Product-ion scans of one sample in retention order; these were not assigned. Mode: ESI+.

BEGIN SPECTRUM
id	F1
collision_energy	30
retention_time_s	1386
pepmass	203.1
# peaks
69.4	100
105.1	92
145.6	92
62.5	92
63.7	87
70.2	87
62.3	87
66.6	87
116.8	86
END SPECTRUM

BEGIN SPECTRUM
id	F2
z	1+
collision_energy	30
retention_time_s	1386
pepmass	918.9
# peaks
301.5	100
604.4	45
301.5	42
899.6	39
600.1	38
96.4	38
65.8	38
386.5	38
74.5	37
357.4	36
END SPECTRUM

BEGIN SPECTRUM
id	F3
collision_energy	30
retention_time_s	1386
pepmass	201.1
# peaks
72.0	100
81.7	81
68.2	71
58.3	70
65.5	70
69.0	69
88.5	68
81.7	66
58.4	64
66.5	63
END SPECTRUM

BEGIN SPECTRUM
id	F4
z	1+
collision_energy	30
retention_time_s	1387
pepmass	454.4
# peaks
221.5	100
63.5	22
81.6	22
115.3	21
309.9	20
68.8	19
63.5	19
61.0	18
93.7	18
85.4	18
END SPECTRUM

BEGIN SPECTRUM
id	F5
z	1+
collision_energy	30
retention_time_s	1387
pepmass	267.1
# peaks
224.4	100
176.8	34
207.5	33
74.2	33
60.5	31
65.6	31
65.8	31
93.7	29
88.6	29
73.5	28
END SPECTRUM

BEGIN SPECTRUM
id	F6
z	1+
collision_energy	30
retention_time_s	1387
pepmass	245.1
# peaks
222.6	100
222.6	53
147.1	37
71.2	34
84.5	34
232.9	34
62.1	33
69.0	33
67.8	33
77.5	33
END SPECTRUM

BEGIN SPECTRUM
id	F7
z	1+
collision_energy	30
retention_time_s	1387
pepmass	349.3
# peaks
301.5	100
301.5	91
77.4	64
102.4	56
86.2	53
204.0	53
305.3	52
80.5	52
60.2	51
102.1	50
END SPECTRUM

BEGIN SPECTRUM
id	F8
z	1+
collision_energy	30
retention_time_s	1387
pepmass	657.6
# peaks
223.1	100
223.1	79
113.3	60
65.5	55
63.0	54
62.9	54
68.1	54
65.4	52
74.2	51
68.1	50
END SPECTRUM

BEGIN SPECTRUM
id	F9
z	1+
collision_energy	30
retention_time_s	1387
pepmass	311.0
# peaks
223.1	100
223.1	97
71.8	76
71.7	72
199.5	71
151.0	71
286.2	69
90.0	66
198.7	66
58.3	64
END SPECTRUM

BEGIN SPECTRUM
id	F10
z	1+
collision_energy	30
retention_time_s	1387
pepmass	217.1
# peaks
65.5	100
63.0	97
91.5	96
65.6	96
195.6	91
68.2	90
84.5	87
65.8	87
55.8	87
80.7	85
END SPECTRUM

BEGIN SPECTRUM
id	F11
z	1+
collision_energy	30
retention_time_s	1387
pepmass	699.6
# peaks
224.2	100
159.6	45
77.4	41
80.8	40
418.4	40
68.4	39
65.5	39
420.2	39
68.1	39
74.1	37
END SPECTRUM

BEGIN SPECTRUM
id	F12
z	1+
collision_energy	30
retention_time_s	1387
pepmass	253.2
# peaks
224.3	100
103.8	96
65.5	94
63.0	90
142.3	90
56.3	89
65.5	87
253.1	87
136.4	86
64.1	86
END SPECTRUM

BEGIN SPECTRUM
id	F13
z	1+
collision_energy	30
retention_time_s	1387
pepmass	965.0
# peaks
301.5	100
301.5	72
71.1	41
177.9	38
731.1	36
270.4	36
71.1	35
154.7	32
131.1	32
71.2	31
END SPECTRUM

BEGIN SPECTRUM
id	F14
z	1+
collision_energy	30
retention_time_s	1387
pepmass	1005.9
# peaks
301.5	100
301.5	46
731.2	28
106.5	28
381.8	28
560.6	27
78.4	27
85.2	27
193.7	26
103.1	26
END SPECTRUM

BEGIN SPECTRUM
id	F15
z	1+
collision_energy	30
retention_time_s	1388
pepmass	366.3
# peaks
223.8	100
68.2	56
65.5	54
74.0	52
77.2	48
102.1	48
301.5	47
77.3	47
65.5	46
65.5	45
END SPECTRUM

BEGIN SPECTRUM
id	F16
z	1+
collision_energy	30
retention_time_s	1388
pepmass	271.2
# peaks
225.5	100
70.9	57
177.8	51
65.4	48
96.0	47
246.9	47
166.1	47
94.3	46
92.7	46
55.8	45
END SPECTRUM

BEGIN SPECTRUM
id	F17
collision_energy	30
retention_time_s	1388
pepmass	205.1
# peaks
52.3	100
90.0	95
68.1	92
65.4	89
84.4	88
77.3	85
85.6	85
70.9	84
162.4	84
118.5	80
END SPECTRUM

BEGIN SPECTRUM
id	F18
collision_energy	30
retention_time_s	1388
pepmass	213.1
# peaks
63.5	100
52.4	99
63.5	98
151.6	95
113.7	92
120.8	86
115.3	85
55.1	84
74.0	82
96.3	82
END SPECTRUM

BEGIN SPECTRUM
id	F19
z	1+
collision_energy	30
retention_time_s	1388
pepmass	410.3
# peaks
221.8	100
84.9	20
65.7	20
68.2	20
225.8	19
68.2	18
284.6	18
246.0	18
251.1	18
97.9	18
END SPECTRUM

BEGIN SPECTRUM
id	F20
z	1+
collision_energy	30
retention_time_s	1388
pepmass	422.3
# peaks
225.3	100
409.0	42
100.8	39
212.3	38
92.9	36
50.2	35
141.5	34
65.2	34
71.1	33
61.2	33
END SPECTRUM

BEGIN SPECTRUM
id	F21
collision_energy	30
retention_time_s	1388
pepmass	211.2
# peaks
102.1	100
204.5	96
138.5	95
56.5	91
97.4	89
102.3	88
55.8	87
65.4	87
62.8	86
170.5	85
END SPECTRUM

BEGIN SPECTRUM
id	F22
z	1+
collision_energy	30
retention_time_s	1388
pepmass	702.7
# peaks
301.5	100
301.5	73
336.4	64
286.6	59
135.0	59
636.5	56
61.0	54
489.3	53
680.7	51
679.2	51
END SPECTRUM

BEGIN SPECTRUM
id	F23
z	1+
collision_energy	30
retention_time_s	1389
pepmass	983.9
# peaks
301.5	100
91.1	59
71.0	59
866.6	56
301.5	54
74.1	50
786.5	50
68.2	49
77.4	49
604.7	48
END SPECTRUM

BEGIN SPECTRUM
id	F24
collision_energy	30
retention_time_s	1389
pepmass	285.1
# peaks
225.5	100
184.9	45
96.2	45
249.9	40
80.7	38
54.0	37
55.8	37
77.4	37
68.1	36
163.4	36
END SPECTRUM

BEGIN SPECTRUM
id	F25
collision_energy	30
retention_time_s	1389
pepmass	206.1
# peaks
63.4	100
55.8	97
74.6	95
108.0	94
155.4	94
135.2	91
167.7	90
61.1	89
141.0	88
184.0	84
END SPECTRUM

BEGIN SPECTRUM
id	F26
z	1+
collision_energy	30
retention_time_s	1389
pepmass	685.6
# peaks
222.7	100
102.1	34
301.5	32
339.8	30
345.2	29
455.9	28
174.0	28
65.5	28
68.3	27
424.5	27
END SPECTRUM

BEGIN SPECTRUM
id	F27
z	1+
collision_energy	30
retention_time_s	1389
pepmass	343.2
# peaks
222.6	100
68.2	24
77.4	24
65.5	23
68.2	23
110.2	22
68.2	22
97.8	22
102.1	22
62.9	22
END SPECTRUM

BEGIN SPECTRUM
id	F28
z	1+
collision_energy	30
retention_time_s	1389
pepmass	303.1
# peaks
221.3	100
301.5	29
69.7	17
127.9	17
102.1	16
195.1	15
68.2	15
232.7	14
63.0	14
68.3	13
END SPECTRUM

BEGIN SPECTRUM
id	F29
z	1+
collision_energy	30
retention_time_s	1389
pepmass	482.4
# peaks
221.3	100
66.1	27
71.7	22
301.5	22
301.5	21
66.1	20
262.0	19
100.1	19
63.5	19
475.5	19
END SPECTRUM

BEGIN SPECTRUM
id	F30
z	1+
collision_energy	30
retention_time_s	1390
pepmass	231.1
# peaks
71.1	100
65.5	83
68.2	83
63.0	80
73.0	77
77.4	74
127.1	72
71.1	72
227.2	72
65.9	70
END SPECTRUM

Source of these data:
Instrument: Thermo Q Exactive HF-X Orbitrap
Preparation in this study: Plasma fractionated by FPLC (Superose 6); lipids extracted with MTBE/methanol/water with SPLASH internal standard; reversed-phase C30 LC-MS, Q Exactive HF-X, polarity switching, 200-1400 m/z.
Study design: Lipidomics of plasma lipoprotein fractions separated by size exclusion chromatography from transgenic mice carrying human PNPLA3 I148M or wild-type PNPLA3. The aim is to compare triglyceride abundance across VLDL fractions to assess VLDL secretion differences.
Method: reversed phase C30, polarity switching
Run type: pooled QC
This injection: chromatography: Reversed phase; Thermo Accucore C30 (150 x 2.1 mm, 2.6 µm); material: Blood (plasma)
Data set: Lipidomics characterization from plasma VLDL fractions isolated from human PNPLA3 wild type and human PNPLA3(I148M) knock in mice.
Repository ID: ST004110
